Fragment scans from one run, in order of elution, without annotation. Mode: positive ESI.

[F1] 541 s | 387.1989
113.057	123
297.085	101
299.066	118
311.189	174
316.190	255
369.269	172
385.222	106
385.262	177
385.285	155
387.199	999

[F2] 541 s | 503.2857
187.101	202
207.053	202
209.197	279
227.210	192
289.147	279
342.994	288
425.401	187
501.276	245
501.372	235
503.281	999

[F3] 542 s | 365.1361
87.045	102
134.070	131
137.054	120
163.072	120
163.110	117
267.120	113
301.190	104
303.113	77
363.182	233
365.140	999

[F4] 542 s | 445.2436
157.092	461
163.071	484
187.029	630
254.154	492
278.157	446
307.196	469
359.026	492
360.035	591
443.218	477
443.340	999

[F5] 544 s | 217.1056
151.942	197
217.103	999

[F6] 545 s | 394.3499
98.104	112
135.116	112
141.095	200
171.112	148
225.033	128
239.129	102
324.273	136
377.273	162
379.298	102
394.345	999

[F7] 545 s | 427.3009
95.089	142
123.040	167
189.131	132
223.108	135
295.147	159
311.298	172
371.220	159
425.257	130
425.283	132
427.305	999

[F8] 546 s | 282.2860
186.160	423
203.112	306
234.938	204
247.141	328
265.134	510
265.182	438
265.220	474
265.244	357
282.287	999

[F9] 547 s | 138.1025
137.072	999
138.059	337
138.098	368

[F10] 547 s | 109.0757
109.075	999
109.097	212

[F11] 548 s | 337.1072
99.076	91
111.120	87
137.138	81
179.070	99
227.128	83
268.294	101
282.284	84
321.316	78
335.221	91
337.108	999

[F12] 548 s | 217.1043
160.142	58
191.119	132
217.102	999

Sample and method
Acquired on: maXis
Sample: run type: blank
Project: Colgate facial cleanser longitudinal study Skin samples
